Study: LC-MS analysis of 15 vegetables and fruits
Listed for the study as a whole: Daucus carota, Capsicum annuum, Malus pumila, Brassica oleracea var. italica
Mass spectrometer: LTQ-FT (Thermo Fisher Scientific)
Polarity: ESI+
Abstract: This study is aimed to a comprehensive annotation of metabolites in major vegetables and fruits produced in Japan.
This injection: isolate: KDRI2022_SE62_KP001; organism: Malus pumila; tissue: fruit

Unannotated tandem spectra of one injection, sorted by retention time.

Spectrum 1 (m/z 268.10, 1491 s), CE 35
136.92 | 999
135.92 | 852
251.08 | 27

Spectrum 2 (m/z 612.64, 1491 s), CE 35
463.10 | 999
450.42 | 988
432.47 | 588
483.26 | 478
553.13 | 387
423.74 | 384
479.10 | 373
595.31 | 365
234.15 | 301
535.67 | 268

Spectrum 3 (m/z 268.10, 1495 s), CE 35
136.92 | 999
135.89 | 877
251.04 | 35

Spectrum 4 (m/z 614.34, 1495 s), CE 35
583.72 | 999
408.37 | 981
505.27 | 963
595.97 | 947
389.94 | 630
434.20 | 630
451.36 | 569
479.99 | 522
585.85 | 404
360.03 | 377

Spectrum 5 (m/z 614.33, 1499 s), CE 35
498.13 | 999
547.63 | 921
451.98 | 590
507.77 | 434
598.36 | 428
358.16 | 414
317.19 | 262
596.18 | 250
420.08 | 206
463.43 | 202

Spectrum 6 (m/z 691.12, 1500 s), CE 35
655.64 | 999
528.75 | 977
672.69 | 959
593.09 | 799
562.36 | 706
624.19 | 614
654.68 | 552
483.82 | 478
597.06 | 457
485.07 | 445

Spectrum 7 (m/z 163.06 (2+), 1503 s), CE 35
144.97 | 999
116.93 | 936
106.91 | 435
134.87 | 404
88.95 | 143
114.86 | 142
96.89 | 102
126.89 | 97
84.79 | 78
98.93 | 52

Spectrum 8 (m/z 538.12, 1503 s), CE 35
334.02 | 999
409.04 | 791
306.02 | 120
520.21 | 117
231.11 | 63
317.04 | 44
391.13 | 16
521.26 | 14
463.23 | 13

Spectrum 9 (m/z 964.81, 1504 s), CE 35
905.99 | 999

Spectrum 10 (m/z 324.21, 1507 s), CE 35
268.14 | 999
212.06 | 33
278.99 | 12
305.94 | 11

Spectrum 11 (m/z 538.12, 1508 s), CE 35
334.10 | 999
409.08 | 625
520.28 | 121
306.04 | 110
231.06 | 50
317.10 | 40
521.36 | 15
463.25 | 14
391.16 | 14

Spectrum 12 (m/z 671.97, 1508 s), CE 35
481.45 | 999
543.41 | 528
466.13 | 289
567.31 | 256
461.35 | 234
662.35 | 199
582.04 | 193
521.98 | 151
349.35 | 149
347.24 | 140

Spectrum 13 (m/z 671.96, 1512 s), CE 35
481.40 | 999
654.02 | 444
581.66 | 316
655.16 | 291
567.36 | 284
468.20 | 273
559.16 | 250
571.14 | 240
482.31 | 234
595.32 | 228

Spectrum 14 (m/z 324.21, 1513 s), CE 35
268.15 | 999
212.08 | 33
279.03 | 19
305.87 | 15
288.01 | 10

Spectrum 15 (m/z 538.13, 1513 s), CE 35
334.00 | 999
409.08 | 743
306.03 | 132
520.19 | 119
317.16 | 61
231.08 | 52
521.33 | 27
445.12 | 15
391.00 | 12
475.07 | 10

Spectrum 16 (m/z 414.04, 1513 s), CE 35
324.06 | 999
395.95 | 216
301.14 | 44
294.02 | 37
378.05 | 28
306.06 | 26
365.95 | 23
369.15 | 18
228.84 | 16
354.16 | 13

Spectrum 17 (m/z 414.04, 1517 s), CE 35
324.06 | 999
396.14 | 126
395.50 | 82
294.05 | 73
306.00 | 33
301.12 | 31
354.09 | 26
377.85 | 26
366.10 | 21
384.01 | 17

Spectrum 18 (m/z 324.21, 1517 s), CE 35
268.16 | 999
212.11 | 33
279.12 | 15
305.98 | 12
234.00 | 10

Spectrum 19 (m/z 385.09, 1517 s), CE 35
367.07 | 999
295.02 | 733
349.04 | 514
276.96 | 409
325.07 | 276
259.00 | 138
294.41 | 123
306.95 | 88
336.88 | 74
330.99 | 55

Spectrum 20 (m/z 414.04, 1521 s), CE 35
324.06 | 999
395.85 | 181
293.97 | 73
378.04 | 29
384.10 | 21
206.99 | 19
369.04 | 17
354.04 | 17
234.17 | 15
301.17 | 13

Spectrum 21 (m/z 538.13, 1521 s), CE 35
411.10 | 999
336.14 | 364
465.21 | 126
308.11 | 117
522.07 | 86
335.37 | 38
233.11 | 33
393.25 | 29
318.09 | 28
410.19 | 22

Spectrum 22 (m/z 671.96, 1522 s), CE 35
540.36 | 999
491.39 | 567
567.35 | 501
472.93 | 467
654.14 | 321
482.17 | 320
417.40 | 292
542.72 | 272
543.39 | 193
642.53 | 189

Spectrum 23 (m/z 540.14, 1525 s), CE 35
411.06 | 999
336.06 | 345
465.21 | 128
308.07 | 91
522.21 | 63
393.18 | 39
233.02 | 36
335.21 | 27
318.10 | 22
319.02 | 18

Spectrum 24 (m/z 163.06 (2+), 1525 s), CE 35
144.96 | 999
116.95 | 795
106.93 | 519
134.91 | 261
88.94 | 139
126.86 | 100
114.84 | 97
96.87 | 87
120.89 | 74
84.87 | 56

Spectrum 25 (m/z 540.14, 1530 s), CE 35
411.10 | 999
336.06 | 328
465.09 | 137
308.09 | 110
522.18 | 78
233.09 | 42
393.15 | 41
318.13 | 21
447.20 | 18
335.14 | 16

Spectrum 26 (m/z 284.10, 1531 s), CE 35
151.96 | 999

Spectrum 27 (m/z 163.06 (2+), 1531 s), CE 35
144.90 | 999
116.87 | 928
106.96 | 476
134.98 | 428
88.86 | 146
114.93 | 130
126.94 | 114
96.92 | 94
84.80 | 90
120.99 | 64

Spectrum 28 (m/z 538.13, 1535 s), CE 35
334.09 | 999
409.06 | 757
305.99 | 133
520.20 | 117
231.11 | 63
317.15 | 52
463.10 | 17

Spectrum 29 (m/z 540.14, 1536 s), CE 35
412.18 | 999
411.14 | 743
337.10 | 358
336.10 | 298
523.18 | 135
466.11 | 127
308.16 | 92
465.25 | 79
309.19 | 74
233.16 | 59

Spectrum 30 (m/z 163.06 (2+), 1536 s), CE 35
144.97 | 999
116.88 | 799
106.93 | 492
134.84 | 400
88.92 | 144
114.96 | 135
96.87 | 125
126.93 | 102
84.75 | 73
100.84 | 38
